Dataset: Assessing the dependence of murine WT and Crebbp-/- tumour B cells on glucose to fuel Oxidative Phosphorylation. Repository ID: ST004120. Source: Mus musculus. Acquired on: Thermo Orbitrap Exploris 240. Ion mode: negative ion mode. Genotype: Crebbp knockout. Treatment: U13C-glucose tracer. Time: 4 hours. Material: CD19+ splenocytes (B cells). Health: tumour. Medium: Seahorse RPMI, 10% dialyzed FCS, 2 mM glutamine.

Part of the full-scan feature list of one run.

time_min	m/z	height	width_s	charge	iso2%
19.15	81.046	5.1e5	10	-	-
19.15	74.025	1.3e5	50	-	-
19.15	305.994	8.9e4	167	-	-
19.16	411.958	4.7e4	19	-	-
19.20	140.025	6.3e5	11	1	-
19.20	328.925	1.3e5	189	-	-
19.20	106.041	1.0e5	8	-	-
19.21	473.283	1.2e5	18	1	-
19.21	166.016	9.7e4	19	-	-
19.21	190.016	7.2e4	19	-	-
19.21	141.021	4.8e4	11	-	-
19.21	281.151	4.2e4	21	-	-
19.21	294.904	3.8e4	32	-	-
19.23	235.121	2.9e5	18	-	-
19.23	165.021	2.1e5	21	-	-
19.23	292.192	7.8e4	18	-	-
19.23	308.057	7.7e4	26	-	-
19.23	155.044	7.7e4	18	-	-
19.24	194.906	5.2e5	125	-	-
19.24	221.155	1.9e5	19	1	-
19.24	195.906	9.1e4	83	-	-
19.24	235.170	5.7e4	25	-	-
19.24	286.014	5.3e4	25	-	-
19.24	533.388	4.7e4	11	-	-
19.24	167.054	4.0e4	25	-	-
19.24	206.155	3.6e4	13	-	-
19.26	162.960	1.7e5	14	-	-
19.26	290.029	1.5e5	45	-	-
19.26	444.199	1.1e5	43	1	-
19.26	406.902	1.0e5	121	-	-
19.26	527.133	4.4e4	17	-	-
19.26	90.010	4.0e4	14	-	-
19.27	149.108	6.7e5	12	-	-
19.27	237.124	6.4e5	61	-	-
19.27	200.119	6.3e5	65	-	-
19.27	170.997	6.2e5	17	1	5
19.27	205.160	4.3e5	19	1	-
19.27	189.132	1.9e5	16	-	-
19.27	272.019	1.6e5	50	-	-
19.27	173.958	1.1e5	28	-	-
19.27	361.260	9.7e4	15	1	-
19.27	236.125	4.5e4	18	-	-
19.27	111.000	4.2e4	18	-	-
19.27	355.187	4.2e4	13	-	-
19.27	327.985	4.1e4	30	-	-
19.29	91.022	5.3e5	63	1	-
19.29	312.011	2.3e5	36	-	-
19.29	74.025	1.3e5	12	-	-
19.29	336.327	5.4e4	15	-	-
19.29	421.227	4.8e4	32	-	-
19.31	154.947	2.2e5	31	-	-
19.31	226.181	5.1e4	21	-	-
19.31	204.913	4.8e4	38	-	-
19.31	417.975	3.8e4	26	-	-
19.32	377.983	9.9e4	31	-	-
19.32	314.886	6.7e4	197	-	-
19.32	307.995	4.2e4	22	-	-
19.34	232.925	1.6e5	27	-	-
19.34	188.939	8.7e4	47	-	-
19.34	174.955	8.2e4	24	-	-
19.34	395.090	4.5e4	35	-	-
19.35	228.932	1.6e5	39	-	-
19.35	165.058	8.8e4	26	-	-
19.35	194.940	4.6e4	32	-	-
19.37	116.929	4.5e5	85	-	-
19.37	117.929	6.3e4	8	-	-
19.37	244.906	3.8e4	30	-	-
19.38	91.022	5.0e5	7	-	-
19.38	183.082	4.2e4	12	-	-
19.45	157.123	4.9e5	15	-	-
19.45	118.918	4.3e4	38	-	-
19.51	235.954	5.9e4	40	-	-
19.55	74.025	1.0e5	60	-	-
19.55	166.057	4.9e4	7	-	-
19.56	157.123	5.8e5	7	-	-
19.56	165.058	9.2e4	11	1	-
19.58	320.895	7.4e4	68	-	-
19.66	106.041	1.9e5	11	-	-
19.66	165.058	9.7e4	7	-	-
19.75	358.880	4.9e4	99	-	-
19.77	80.965	7.4e5	4	-	-
19.79	149.108	6.2e5	29	-	-
19.79	73.030	4.5e5	97	-	-
19.83	126.905	8.7e4	38	-	-
19.85	165.058	1.0e5	8	-	-
19.87	176.010	9.5e4	57	-	-
19.98	149.108	6.9e5	11	-	-
20.04	165.058	1.0e5	10	-	-
20.04	272.883	7.9e4	107	-	-
20.06	297.917	4.1e4	129	-	-
20.14	237.124	6.1e5	7	-	-
20.14	226.929	1.4e5	6	-	-
20.17	73.030	5.0e5	34	-	-
20.17	440.872	3.8e4	77	-	-
20.18	106.041	1.9e5	4	-	-
20.22	237.124	6.5e5	9	-	-
20.28	258.921	1.7e5	142	-	-
20.29	279.233	3.7e4	116	-	-
20.31	106.041	2.2e5	6	-	-
20.34	237.124	6.3e5	5	-	-
20.34	257.925	5.1e4	106	-	-
20.40	237.124	6.4e5	4	-	-
20.52	380.905	5.4e4	88	-	-
20.52	164.984	4.3e4	73	-	-
20.56	165.058	1.2e5	45	-	-
20.61	76.988	7.1e4	5	-	-
20.63	336.898	1.2e5	110	-	-
20.63	275.935	5.6e4	127	-	-
20.64	302.928	4.4e4	68	-	-
20.69	166.050	3.9e4	86	-	-
20.69	116.035	3.7e4	11	-	-
20.72	277.931	4.8e4	105	-	-
20.74	276.932	2.0e5	162	-	-
20.74	79.957	6.8e4	97	-	-
20.78	166.059	3.8e4	69	-	-
20.86	106.041	3.2e5	6	-	-
20.86	83.025	1.6e5	6	-	-
20.86	166.057	8.3e4	9	-	-
20.86	107.036	5.5e4	11	-	-
20.86	82.041	4.2e4	13	-	-
20.93	165.058	1.1e5	17	-	-
20.93	166.051	4.4e4	25	-	-
20.99	106.041	2.9e5	7	-	-
21.23	313.286	6.6e4	27	1	-
21.38	166.050	4.5e4	12	-	-
21.45	166.059	6.9e4	40	-	-
21.51	76.988	7.2e4	8	-	-
21.53	165.058	9.8e4	8	-	-
21.56	106.041	3.7e5	4	-	-
21.56	91.030	6.5e4	6	-	-
21.56	107.036	6.3e4	5	-	-
21.56	110.036	3.7e4	9	-	-
21.56	132.057	3.6e4	8	-	-
21.57	149.108	7.0e5	7	-	-
21.59	165.058	9.4e4	8	-	-
21.64	73.030	5.3e5	78	-	-
21.65	169.098	7.2e5	139	-	-
21.78	237.124	7.2e5	108	-	-
21.79	165.058	1.1e5	13	-	-
21.84	169.098	7.2e5	7	-	-
21.93	149.108	7.0e5	19	-	-
21.98	169.098	7.2e5	10	-	-
22.00	165.058	1.2e5	21	-	-
22.03	106.041	1.9e5	7	-	-
22.03	166.050	4.6e4	41	-	-
22.15	149.108	6.8e5	34	-	-
22.15	166.050	4.4e4	36	-	-
22.19	106.041	3.6e5	4	-	-
22.19	83.025	1.2e5	5	-	-
22.19	74.025	1.0e5	107	-	-
22.19	110.036	3.6e4	9	-	-
22.25	166.051	4.9e4	8	-	-
22.33	106.041	4.3e5	4	-	-
22.33	83.025	1.5e5	7	-	-
22.33	107.036	9.7e4	7	-	-
22.33	92.025	4.7e4	8	-	-
22.33	136.052	4.2e4	10	-	-
22.36	165.058	1.1e5	34	1	-
22.37	79.957	7.5e4	109	-	-
22.52	169.098	7.2e5	7	-	-
22.63	169.098	7.3e5	13	-	-
22.69	106.041	2.9e5	4	-	-
22.74	237.124	6.8e5	7	-	-
22.74	79.957	7.0e4	17	-	-
22.96	169.098	7.2e5	10	-	-
